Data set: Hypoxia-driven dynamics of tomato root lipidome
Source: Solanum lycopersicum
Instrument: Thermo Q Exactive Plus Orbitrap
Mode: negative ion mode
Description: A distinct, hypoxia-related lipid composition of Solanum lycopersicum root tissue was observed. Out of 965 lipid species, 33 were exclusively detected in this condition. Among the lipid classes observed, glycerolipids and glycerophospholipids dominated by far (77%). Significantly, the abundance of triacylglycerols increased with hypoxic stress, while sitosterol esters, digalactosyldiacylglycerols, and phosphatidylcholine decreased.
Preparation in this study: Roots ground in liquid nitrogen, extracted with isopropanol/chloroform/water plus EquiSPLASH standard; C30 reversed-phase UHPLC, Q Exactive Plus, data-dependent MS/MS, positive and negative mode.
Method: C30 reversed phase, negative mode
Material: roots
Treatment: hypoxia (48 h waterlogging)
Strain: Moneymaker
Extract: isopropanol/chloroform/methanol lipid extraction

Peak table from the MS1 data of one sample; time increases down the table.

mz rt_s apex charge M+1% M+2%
100.925 473 2.4e5 - - -
112.946 473 8.6e4 - - -
112.980 474 9.6e4 - - -
133.922 474 4.4e5 - - -
118.923 474 4.4e5 - - -
101.932 474 3.0e5 - - -
114.933 474 2.9e5 - - -
130.928 474 2.2e5 - - -
117.924 474 1.0e5 - - -
115.915 474 7.9e4 - - -
100.925 475 2.7e5 - - -
840.540 475 8.7e4 1 48 -
115.924 475 6.6e4 - - -
327.291 477 1.5e5 1 22 -
704.430 477 2.5e5 1 41 11
113.023 478 1.3e5 - - -
115.959 478 7.9e4 - - -
158.990 478 6.8e4 - - -
144.978 478 6.7e4 - - -
118.931 478 5.9e4 - - -
119.923 479 5.7e4 - - -
115.915 480 7.4e4 - - -
118.923 480 4.1e5 - - -
669.459 482 1.4e5 1 40 -
117.918 483 3.5e5 - - -
100.925 483 2.7e5 - - -
115.879 483 7.9e4 - - -
567.367 483 5.6e4 - - -
112.980 484 1.1e5 - - -
113.024 484 8.2e4 - - -
115.915 484 7.0e4 - - -
114.933 486 2.8e5 - - -
115.924 486 6.7e4 - - -
144.917 486 7.1e4 - - -
144.918 486 6.4e4 - - -
399.348 487 1.1e5 1 24 -
115.915 487 6.6e4 - - -
113.023 488 1.6e5 - - -
115.960 488 6.5e4 - - -
159.039 488 6.1e4 - - -
752.487 488 5.7e4 - - -
133.922 489 4.0e5 - - -
428.187 489 3.1e5 1 30 -
160.973 489 3.1e5 - - -
100.925 489 2.2e5 - - -
542.165 489 6.5e4 1 41 -
384.192 489 5.7e4 - - -
113.988 490 4.4e5 - - -
248.960 490 1.3e5 - - -
112.981 490 1.2e5 - - -
158.981 490 6.2e4 - - -
115.959 490 6.1e4 - - -
158.969 490 5.8e4 - - -
113.925 490 4.8e5 - - -
149.936 490 4.4e5 1 4 -
112.980 490 1.4e5 - - -
112.945 490 1.3e5 - - -
158.990 490 1.2e5 - - -
146.922 490 1.1e5 - - -
115.915 493 6.2e4 - - -
113.023 494 1.6e5 - - -
794.498 494 8.5e4 - - -
159.039 494 6.3e4 - - -
113.925 496 4.3e5 - - -
113.988 497 4.6e5 - - -
112.980 497 1.3e5 - - -
133.922 497 3.8e5 - - -
160.978 497 1.4e5 - - -
593.406 497 1.3e5 1 35 -
336.856 497 7.2e4 - - -
383.190 498 2.4e5 - - -
112.946 498 1.4e5 - - -
115.915 498 6.0e4 - - -
134.893 498 4.0e5 - - -
112.988 499 1.6e5 - - -
160.973 500 4.1e5 - - -
114.933 500 2.4e5 - - -
113.023 500 1.8e5 - - -
112.980 500 1.4e5 - - -
129.054 500 9.7e4 - - -
115.960 500 7.1e4 - - -
394.275 500 6.9e4 1 28 -
158.910 501 5.6e4 - - -
261.914 503 7.4e4 - - -
143.070 503 6.1e4 - - -
113.925 504 4.0e5 - - -
100.925 504 2.1e5 - - -
146.922 505 1.2e5 - - -
158.990 505 9.2e4 - - -
158.968 505 5.7e4 - - -
130.928 507 1.3e5 - - -
112.980 507 1.1e5 - - -
113.023 507 1.4e5 - - -
113.925 508 4.1e5 - - -
147.920 508 8.2e4 - - -
134.894 508 1.9e5 - - -
127.039 509 5.7e4 - - -
619.422 510 2.5e5 1 40 -
399.348 511 7.9e4 - - -
113.988 512 3.2e5 - - -
112.946 512 1.2e5 - - -
130.928 513 1.3e5 - - -
113.024 514 1.2e5 - - -
115.916 515 6.1e4 - - -
113.925 516 4.5e5 - - -
158.990 516 8.6e4 - - -
115.879 516 5.6e4 - - -
133.922 516 3.4e5 - - -
130.928 516 1.5e5 - - -
112.980 516 1.2e5 - - -
115.915 516 5.8e4 - - -
837.483 517 1.4e5 1 41 14
113.023 518 1.6e5 - - -
117.924 518 9.1e4 - - -
115.960 518 6.2e4 - - -
853.488 519 3.0e5 1 47 15
112.980 520 1.5e5 - - -
113.988 520 4.8e5 - - -
112.945 520 1.4e5 - - -
180.973 520 6.7e4 - - -
113.024 520 6.6e4 - - -
257.909 521 1.1e5 - - -
594.378 521 1.8e5 1 41 -
146.922 522 9.1e4 - - -
112.980 523 1.5e5 - - -
147.920 523 9.9e4 - - -
149.936 524 4.2e5 - - -
113.023 524 1.9e5 - - -
820.514 524 6.6e4 1 47 -
633.438 525 7.0e4 - - -
115.915 525 5.8e4 - - -
133.922 526 3.2e5 - - -
903.457 526 6.8e4 1 55 -
112.980 527 1.4e5 - - -
112.946 527 1.3e5 - - -
112.981 528 1.1e5 - - -
133.922 529 3.1e5 - - -
118.923 531 3.2e5 - - -
112.946 531 1.3e5 - - -
115.880 531 6.4e4 - - -
101.940 532 9.0e4 - - -
210.916 532 8.2e4 - - -
608.394 532 6.7e4 1 34 -
149.936 533 3.8e5 - - -
200.858 533 3.0e5 - - -
134.893 533 2.9e5 - - -
201.858 533 7.3e4 - - -
115.924 533 5.9e4 - - -
100.925 533 2.3e5 - - -
303.899 533 2.1e5 - - -
130.928 533 1.6e5 - - -
112.945 533 1.4e5 - - -
112.980 534 1.4e5 - - -
256.906 534 9.2e4 - - -
144.916 534 6.3e4 - - -
144.865 534 5.6e4 - - -
133.922 534 3.4e5 - - -
199.850 534 1.6e5 - - -
160.934 534 9.4e4 - - -
341.306 536 1.3e5 - - -
115.923 536 5.5e4 - - -
259.901 537 1.6e5 - - -
131.914 538 2.0e5 1 11 -
130.928 538 2.0e5 - - -
213.910 538 1.3e5 - - -
176.912 538 7.5e4 - - -
101.923 538 7.2e4 - - -
158.968 538 6.2e4 - - -
607.422 538 1.5e5 1 38 11
113.988 540 4.4e5 - - -
115.924 540 7.3e4 - - -
102.931 540 6.3e4 - - -
113.023 540 1.7e5 - - -
115.960 540 6.9e4 1 14 -
159.039 540 5.6e4 - - -
101.932 540 2.8e5 - - -
112.981 540 1.3e5 - - -
336.856 540 7.2e4 - - -
149.936 541 4.1e5 - - -
133.922 541 4.1e5 - - -
114.933 541 2.5e5 - - -
112.980 541 1.4e5 - - -
158.990 541 9.7e4 - - -
115.915 541 6.5e4 - - -
128.927 541 6.0e4 - - -
121.028 542 1.7e5 - - -
115.878 542 7.0e4 - - -
158.909 542 5.9e4 - - -
113.023 543 1.6e5 - - -
517.390 543 6.9e4 1 41 -
133.922 546 3.0e5 - - -
113.988 547 3.9e5 - - -
131.914 549 1.7e5 - - -
158.990 549 7.9e4 - - -
158.968 549 6.5e4 - - -
115.915 549 5.9e4 - - -
159.039 549 5.9e4 - - -
100.925 550 2.2e5 - - -
113.023 550 1.6e5 - - -
112.980 550 1.3e5 - - -
129.054 550 9.5e4 - - -
133.922 551 3.5e5 - - -
796.514 551 2.2e5 1 46 15
619.422 554 2.2e5 1 44 -
113.925 555 3.3e5 - - -
115.924 556 6.2e4 - - -
113.925 557 4.8e5 - - -
133.922 557 3.5e5 - - -
114.933 557 2.4e5 - - -
130.928 557 1.7e5 - - -
113.988 557 4.2e5 - - -
113.023 557 1.8e5 - - -
131.914 557 1.7e5 - - -
115.959 557 6.3e4 - - -
112.945 559 1.4e5 - - -
157.050 559 6.6e4 - - -
113.988 560 4.7e5 - - -
158.990 560 1.1e5 - - -
112.980 560 1.6e5 - - -
604.462 560 8.6e4 1 48 -
829.488 560 6.1e4 - - -
803.197 562 2.2e5 1 62 48
113.024 563 1.2e5 - - -
633.438 563 1.3e5 1 45 14
248.960 563 1.1e5 - - -
146.922 564 1.1e5 - - -
477.395 565 1.7e5 1 34 -
113.023 565 1.3e5 - - -
638.441 565 2.5e5 - - -
113.022 566 5.7e4 - - -
639.444 567 9.4e4 - - -
112.946 569 1.3e5 - - -
708.462 571 1.2e5 1 46 -
839.499 573 2.3e5 1 48 14
829.488 573 6.1e4 1 43 -
158.990 574 7.6e4 - - -
697.490 574 6.3e4 1 56 -
149.936 575 3.6e5 - - -
817.488 575 2.0e5 1 39 14
109.066 575 1.5e5 - - -
112.980 575 1.2e5 - - -
728.532 575 1.2e5 1 43 14
109.178 575 8.9e4 - - -
114.933 576 1.8e5 - - -
236.083 577 5.5e4 - - -
608.394 579 8.5e4 1 40 -
334.855 580 6.1e4 - - -
133.922 581 3.5e5 - - -
114.933 581 1.9e5 - - -
160.917 582 1.4e5 - - -
113.024 582 8.5e4 - - -
200.858 582 3.1e5 - - -
224.880 582 2.1e5 - - -
136.890 582 2.0e5 - - -
221.878 582 2.0e5 - - -
838.433 582 1.5e5 1 52 26
336.856 582 9.8e4 - - -
162.892 582 9.4e4 1 18 -
135.894 582 7.1e4 - - -
159.893 582 6.5e4 - - -
330.857 583 6.5e4 - - -
333.856 583 6.2e4 - - -
259.901 584 1.9e5 1 7 -
256.906 584 9.0e4 - - -
144.916 584 5.8e4 - - -
222.878 584 4.9e5 - - -
113.925 584 4.1e5 - - -
220.877 584 3.6e5 - - -
219.878 584 3.4e5 - - -
216.879 584 3.0e5 - - -
622.441 584 1.7e5 1 24 -
130.928 584 1.4e5 - - -
190.888 584 1.3e5 - - -
188.887 584 9.8e4 - - -
187.888 584 8.1e4 - - -
184.889 584 8.0e4 - - -
160.892 584 7.0e4 - - -
201.858 584 7.0e4 - - -
186.887 584 6.1e4 - - -
689.425 584 5.9e4 1 50 -
192.890 584 5.5e4 - - -
218.877 585 1.9e5 - - -
112.981 585 9.4e4 - - -
112.946 585 9.0e4 - - -
728.532 586 5.9e4 - - -
791.495 586 7.0e4 1 58 -
770.498 587 1.6e5 1 40 -
113.988 589 4.1e5 - - -
112.945 589 1.3e5 - - -
817.487 589 9.0e4 1 50 -
112.980 591 1.3e5 - - -
810.530 591 1.1e5 1 51 16
796.514 591 9.6e4 1 60 -
113.024 592 1.0e5 - - -
401.327 593 6.7e4 - - -
113.023 594 1.6e5 - - -
789.516 594 1.2e5 1 59 23
158.990 594 8.7e4 - - -
469.315 594 7.8e4 - - -
112.981 595 1.1e5 - - -
843.504 595 6.8e4 1 54 -
691.435 596 1.2e5 - - -
784.514 596 8.3e4 1 59 18
144.916 596 5.7e4 - - -
772.514 597 2.4e5 1 50 17
199.850 598 1.2e5 - - -
261.914 598 5.6e4 - - -
112.946 599 1.5e5 - - -
115.879 599 6.1e4 - - -
303.899 599 1.4e5 - - -
117.924 599 7.7e4 - - -
213.910 600 1.5e5 - - -
158.981 600 5.6e4 - - -
113.925 601 4.2e5 - - -
149.936 601 4.0e5 - - -
133.922 601 3.8e5 1 11 -
118.923 601 3.5e5 - - -
200.858 601 2.1e5 - - -
130.928 601 1.9e5 - - -
146.921 601 1.8e5 - - -
112.980 601 1.6e5 - - -
742.548 601 1.3e5 1 47 -
729.472 601 1.2e5 1 43 -
112.944 601 1.2e5 - - -
805.487 601 8.7e4 1 61 16
156.894 601 6.1e4 - - -
158.968 601 5.7e4 - - -
767.487 602 3.9e5 1 46 14
114.933 602 2.4e5 - - -
118.935 602 8.2e4 - - -
159.893 602 5.8e4 - - -
113.023 603 1.8e5 - - -
112.987 603 1.2e5 - - -
160.934 603 9.3e4 - - -
115.924 603 5.9e4 - - -
342.855 603 7.3e4 - - -
115.960 603 6.1e4 - - -
618.478 604 3.0e5 1 36 -
210.916 604 6.9e4 - - -
206.972 604 6.0e4 - - -
341.857 604 5.9e4 - - -
764.488 605 3.4e5 1 52 -
131.914 605 1.7e5 - - -
118.926 605 1.3e5 - - -
114.933 606 2.2e5 - - -
824.545 606 1.6e5 1 51 14
113.024 606 1.3e5 - - -
146.927 606 9.6e4 - - -
257.909 606 8.3e4 - - -
115.915 606 5.6e4 - - -
112.980 608 1.5e5 - - -
682.446 608 2.4e5 1 41 -
112.945 608 1.2e5 - - -
778.503 609 1.2e5 1 37 -
112.946 610 1.1e5 - - -
920.596 611 2.5e5 1 55 22
115.915 611 5.5e4 - - -
722.477 612 1.6e5 1 44 14
130.928 612 1.3e5 - - -
112.981 612 1.2e5 - - -
113.023 613 1.7e5 - - -
158.990 614 1.1e5 - - -
793.512 614 6.7e4 - - -
708.462 614 6.1e4 - - -
523.364 614 9.6e4 1 35 -
752.524 614 9.2e4 1 73 12
567.390 614 5.7e4 1 39 -
957.580 615 6.9e4 1 62 -
133.922 617 3.2e5 - - -
131.914 617 1.7e5 - - -
130.928 617 1.4e5 - - -
729.471 617 1.1e5 - - -
102.931 617 5.9e4 - - -
113.925 618 3.9e5 - - -
815.499 618 3.2e5 1 42 16
652.456 618 2.9e5 1 40 9
121.028 618 1.5e5 1 8 -
564.404 618 1.1e5 1 26 -
158.990 618 9.2e4 - - -
696.461 618 9.0e4 1 44 -
117.924 618 8.7e4 - - -
456.219 618 5.9e4 1 35 -
158.968 618 5.7e4 - - -
744.527 619 2.1e5 1 41 12
684.461 619 1.9e5 1 38 10
717.472 619 1.6e5 1 53 -
842.518 619 8.3e4 1 44 -
736.493 619 6.1e4 1 49 -
112.946 620 1.4e5 - - -
776.554 621 2.1e5 1 43 14
248.960 621 1.2e5 - - -
127.039 621 5.8e4 - - -
594.435 621 1.4e5 1 50 18
146.922 622 1.1e5 - - -
526.448 622 1.0e5 1 42 -
819.501 622 6.4e4 1 58 -
794.498 623 8.3e4 1 48 -
877.216 625 1.9e5 1 81 64
729.471 627 8.4e4 1 52 -
933.505 628 5.7e4 1 65 34
